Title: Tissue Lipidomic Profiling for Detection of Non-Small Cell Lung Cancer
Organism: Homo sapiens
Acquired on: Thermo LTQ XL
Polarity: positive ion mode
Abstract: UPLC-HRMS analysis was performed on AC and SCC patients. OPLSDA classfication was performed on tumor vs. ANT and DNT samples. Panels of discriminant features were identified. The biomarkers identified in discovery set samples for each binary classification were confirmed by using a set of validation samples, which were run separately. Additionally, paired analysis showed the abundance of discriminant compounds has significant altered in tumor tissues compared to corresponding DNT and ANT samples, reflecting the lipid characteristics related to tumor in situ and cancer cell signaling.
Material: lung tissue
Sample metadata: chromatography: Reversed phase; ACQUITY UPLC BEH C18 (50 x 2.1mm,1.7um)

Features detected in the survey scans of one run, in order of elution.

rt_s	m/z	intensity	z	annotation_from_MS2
24	406.329	1.9e7	1
25	547.107	1.2e7	-
26	204.123	3.6e8	1
26	162.112	1.7e8	1
26	203.150	3.3e7	1
26	248.149	1.4e7	-
28	104.108	4.3e8	1
28	358.201	7.0e7	1
28	162.149	4.7e7	1
28	221.186	4.1e7	1
28	169.986	2.2e7	-
28	570.306	1.6e7	1
28	292.198	1.5e7	1
29	140.068	6.6e7	1
29	159.028	2.4e7	1
29	257.147	2.0e7	1
29	246.185	1.4e7	1
30	156.042	8.0e7	1
30	176.066	1.7e7	1
30	135.003	1.3e7	-
31	275.212	8.2e7	1
31	132.102	5.4e7	1
31	137.046	5.3e7	1
31	116.071	2.4e7	1
31	166.086	2.3e7	1
31	123.055	2.0e7	1
32	425.136	1.3e8	1
32	118.086	5.8e7	1
32	409.162	3.5e7	1
33	437.193	1.7e8	1
33	340.282	1.7e7	1
33	384.308	1.5e7	1
33	530.275	1.3e7	1
34	453.168	7.8e8	1
34	387.180	1.0e8	1
34	867.370	6.1e7	1
34	404.207	2.8e7	1
34	246.243	2.6e7	1
34	839.339	1.4e7	1
36	415.212	9.0e8	1
36	432.238	2.8e8	1
36	318.300	2.7e8	1
36	362.326	7.0e7	1
36	119.086	4.5e7	1
36	281.138	3.5e7	1
36	135.080	2.3e7	1
36	147.113	1.4e7	1
36	406.352	1.4e7	1
37	274.274	1.4e9	1
37	460.269	1.4e8	1
37	526.291	4.4e7	1
37	644.451	2.4e7	1
37	304.300	2.0e7	1
37	368.279	1.3e7	1
38	230.248	7.3e7	1
38	344.279	2.2e7	1
38	288.289	1.3e7	1
39	184.073	5.7e7	-
39	388.305	1.8e7	1
40	370.295	7.1e7	1
41	346.331	6.3e7	1
41	175.119	5.9e7	1
41	272.258	3.5e7	1
41	112.087	2.8e7	1
41	396.311	2.5e7	1
41	414.321	2.4e7	1
41	440.337	2.2e7	1
43	302.305	2.2e8	1
43	372.311	1.1e8	1
43	320.256	2.6e7	1
43	334.214	2.3e7	1
43	336.230	1.6e7	1
44	296.258	1.3e8	1
44	318.240	3.4e7	1
44	278.248	2.9e7	1
44	422.326	1.8e7	1
44	149.023	1.2e7	-
45	341.316	1.2e7	1
46	398.327	8.1e7	1
46	416.337	7.8e7	1
47	424.342	8.9e7	1
47	448.342	2.5e7	1
48	442.353	8.0e7	1
48	544.340	5.1e7	1
48	494.324	1.9e7	1
50	502.293	5.7e7	1
50	298.274	5.6e7	1
50	280.263	5.2e7	-
50	343.332	1.3e7	1
51	520.340	1.2e8	1
51	374.363	3.5e7	1
51	284.331	3.1e7	1
51	597.556	2.0e7	1
51	324.290	1.5e7	1
51	468.368	1.4e7	1
51	530.288	1.2e7	1
52	300.290	1.9e8	1
52	282.279	1.6e8	1
52	298.347	1.8e7	1
53	330.337	1.3e8	1
53	524.298	2.6e7	1
54	339.289	1.6e7	1
55	400.343	3.8e8	1
56	356.352	6.3e7	1
56	302.305	2.7e7	1
56	485.289	2.6e7	1
56	531.274	2.3e7	1
56	550.446	1.5e7	1
56	530.348	1.3e7	1
58	426.358	2.3e8	1
58	502.316	1.8e7	1
60	496.340	9.7e8	1
60	444.368	4.2e7	1
60	518.322	3.9e7	1
61	452.373	3.2e7	1
62	522.355	1.6e8	1
62	352.321	4.6e7	1
62	470.384	1.7e7	1
63	454.293	5.7e7	1
66	480.308	3.6e7	1
67	480.345	3.1e7	1
70	402.394	1.5e7	1
72	280.264	2.4e8	1
72	438.298	9.1e7	1
72	358.368	8.6e7	1
72	482.361	4.8e7	1
72	326.378	4.0e7	1
72	263.237	3.0e7	1
72	583.324	2.9e7	1
72	559.520	2.7e7	1
72	601.334	2.1e7	1
72	510.355	1.5e7	1
73	526.314	3.8e7	1
73	508.376	3.1e7	1
75	464.313	2.2e7	1
75	408.293	2.0e7	1
76	428.374	2.2e8	1
77	454.389	5.9e7	1
79	554.176	3.0e7	1
79	354.336	2.3e7	1
79	371.101	1.8e7	1
79	336.326	1.2e7	1
82	480.405	2.2e7	1
83	256.264	1.3e8	1
86	524.372	5.8e8	1
86	1047.734	2.7e7	1
88	282.279	1.2e9	1
88	228.196	6.1e7	1
90	963.640	1.8e7	1
91	482.324	2.7e8	1
91	563.551	1.6e8	1
91	265.252	2.8e7	1
91	344.262	2.5e7	1
96	408.308	1.4e7	1
96	244.191	1.3e7	1
103	510.392	3.1e7	1
104	466.330	8.7e7	1
105	334.310	1.3e7	1
110	456.405	2.3e7	1
110	482.420	1.8e7	1
114	558.437	3.3e7	1
115	628.195	5.6e7	1
121	284.295	1.6e8	1
121	567.582	1.7e7	1
123	593.598	2.9e7	1
124	310.311	3.5e8	1
124	619.614	6.9e7	1
124	552.402	1.4e7	1
132	336.326	8.4e7	1
132	645.629	1.3e7	1
134	456.441	1.7e7	1
169	702.214	6.4e7	1
179	312.326	2.3e7	1
179	649.660	1.4e7	1
180	338.342	1.3e9	1
180	675.676	3.3e8	1
180	321.315	2.4e7	1
181	360.323	1.8e7	1
190	484.472	1.8e7	1
197	642.436	1.2e7	1
208	612.164	3.1e7	1
208	673.528	1.4e7	1
210	406.329	2.8e7	1
217	538.483	1.3e7	1
220	512.468	2.5e7	1
221	670.468	7.1e7	1
221	653.441	1.7e7	1
223	776.233	9.5e7	1
225	384.347	1.7e7	1
225	448.391	1.3e7	1
227	429.373	7.4e7	1
230	445.368	1.3e7	-
231	431.353	1.2e8	1
231	453.334	1.7e7	1
235	337.274	4.3e7	1
235	788.543	2.6e7	1
235	771.516	1.3e7	1
237	366.373	4.8e7	1
238	340.357	2.7e7	1
248	512.504	2.9e8	1
248	429.373	2.7e7	1
250	365.105	2.0e7	1
250	717.554	1.4e7	1
252	778.538	1.8e7	1
254	538.519	1.6e7	1
254	516.426	1.6e7	1
254	838.559	1.4e7	1
257	854.569	5.1e7	1
258	804.553	2.9e7	1
258	121.123	1.3e7	-
261	675.544	5.1e8	1
261	697.525	4.9e7	1
263	678.506	9.0e7	1
263	686.181	1.8e7	1
267	701.559	8.6e8	1
267	723.540	4.8e7	1
269	728.522	2.3e7	1
271	754.538	1.6e8	1
271	830.569	1.5e8	1
271	704.522	8.6e7	1
273	594.485	2.0e7	1
273	788.542	1.4e7	1
273	599.503	1.3e7	1
275	850.250	6.2e7	1
275	802.535	1.3e7	1
277	782.559	3.2e7	1
277	856.584	1.3e7	1
277	900.558	1.3e7	1
277	623.503	1.3e7	1
280	698.498	2.9e7	1
280	774.564	1.7e7	1
282	730.538	5.7e8	1
282	339.289	7.3e7	1
282	337.273	7.1e7	1
282	790.558	6.6e7	1
282	773.531	3.6e7	1
284	808.513	2.6e7	1
284	1153.719	2.3e7	1
284	540.498	1.9e7	1
288	677.558	6.1e7	1
290	806.570	1.8e9	1
290	756.554	1.0e9	1
290	828.550	1.0e8	1
290	778.535	7.4e7	1
290	788.521	4.6e7	1
290	746.510	1.5e7	1
290	755.520	1.3e7	-
292	365.105	2.0e8	1
292	205.068	5.3e7	1
292	832.584	5.1e7	1
292	122.081	5.1e7	1
292	795.514	4.9e7	1
292	812.542	2.3e7	1
292	834.527	2.0e7	1
292	623.503	1.8e7	1
292	817.498	1.5e7	1
292	406.329	1.3e7	1
294	780.554	6.3e8	1
294	369.351	1.5e8	1
294	738.506	5.2e7	1
294	881.514	3.3e7	1
294	802.535	2.6e7	1
294	711.541	2.1e7	-
296	689.560	1.5e9	1
296	599.503	1.0e8	1
296	876.558	5.7e7	1
296	184.073	4.6e7	1
296	859.532	3.1e7	1
296	840.573	2.2e7	1
296	845.529	1.9e7	1
296	387.289	1.4e7	1
298	721.585	1.0e8	1
298	692.522	7.1e7	1
300	856.584	1.3e7	1
302	625.519	9.8e7	1
302	902.574	8.5e7	1
302	885.548	3.4e7	1
304	782.570	2.1e9	1
304	784.515	3.5e7	1
304	804.551	2.0e7	1
307	715.574	1.8e7	1
307	764.558	1.7e7	1
309	768.553	1.1e8	1
309	764.522	5.9e7	1
309	810.527	2.4e7	1
309	714.507	1.5e7	1
311	575.503	4.2e7	1
311	852.559	2.5e7	1
311	835.532	1.4e7	1
313	718.537	3.7e7	1
313	740.558	3.0e7	1
313	794.568	2.6e7	1
313	549.488	1.6e7	1
315	719.570	2.7e8	1
315	536.165	4.2e7	1
315	788.543	2.2e7	1
317	601.519	5.9e7	1
317	878.574	4.3e7	1
317	766.574	3.6e7	1
317	822.600	2.4e7	1
317	861.548	1.8e7	1
319	760.512	6.5e7	1
319	814.559	1.4e7	1
320	790.574	9.1e7	1
320	772.527	3.8e7	1
320	121.122	1.3e7	-
322	744.553	2.0e8	1
324	806.570	1.8e9	1
324	740.522	8.1e7	1
324	786.527	3.0e7	1
324	848.615	2.0e7	1
326	828.550	2.3e7	1
329	575.503	5.9e7	1
329	770.569	4.3e7	1
329	747.516	1.6e7	-
331	832.585	3.0e8	1
331	858.600	4.9e7	1
331	1024.677	1.8e7	1
333	792.590	1.3e8	1
333	540.535	9.8e7	1
333	510.488	3.4e7	1
333	601.519	3.2e7	1
335	492.477	3.1e7	1
335	725.556	2.7e7	1
335	750.564	1.5e7	1
339	703.575	3.9e9	1
341	184.073	6.5e7	1
341	703.510	2.4e7	1
343	706.538	5.2e8	1
345	536.504	5.6e7	1	C34H65NO3 [M+H]+
345	518.493	4.4e7	1
345	339.289	3.5e7	1
347	748.527	9.5e7	1
347	862.623	2.9e7	1
349	729.590	1.1e8	1
349	764.522	8.1e7	1
351	782.570	4.0e9	1
355	790.537	5.5e7	1
355	722.511	4.4e7	1
357	808.585	1.5e9	1
359	732.554	1.5e9	1
359	790.574	1.3e8	1
361	834.599	5.8e7	1
363	780.551	1.4e7	1
363	816.589	1.4e7	1
367	758.569	5.2e9	1
369	836.543	1.5e8	1
369	758.626	2.0e7	1
373	700.571	2.5e7	1
373	784.646	1.4e7	-
375	784.585	2.7e9	1
377	690.507	1.3e7	1
380	705.591	1.2e9	1
380	740.522	2.6e8	1
380	792.589	9.2e7	1
380	577.519	4.7e7	1
380	854.574	2.8e7	1
382	818.605	1.3e8	1
384	627.534	3.1e8	1
384	766.537	2.6e8	1
384	904.590	2.5e8	1
384	887.563	1.0e8	1
384	690.543	4.8e7	1
384	524.504	3.8e7	1
384	796.584	3.2e7	1
384	506.493	2.9e7	1
386	810.600	3.6e8	1
388	808.584	1.7e8	1
390	766.575	1.5e9	1
390	762.527	6.1e7	1
390	551.503	2.2e7	1
392	748.527	4.9e8	1
392	720.553	3.3e8	1
392	717.590	1.7e8	1
396	835.603	1.4e7	-
399	792.590	3.7e8	1
399	716.522	3.1e8	1
399	812.543	2.2e8	1
399	774.543	1.5e8	1
401	810.600	3.8e8	1
401	746.569	3.4e8	1
401	577.519	1.0e8	1
401	692.558	6.1e7	1
401	838.558	5.6e7	1
403	796.584	3.1e8	1
403	610.184	1.2e8	1
403	716.558	9.4e7	1
403	822.599	2.3e7	1
403	743.606	1.3e7	1
405	742.538	4.4e8	1
405	772.584	1.0e8	1
405	880.590	3.3e7	1
407	603.534	8.8e7	1
407	818.605	1.8e7	1
407	863.564	1.6e7	1
409	768.591	1.5e9	1
409	886.631	1.9e7	1
413	794.606	1.5e9	1
413	742.574	4.1e8	1
415	788.543	2.2e8	1
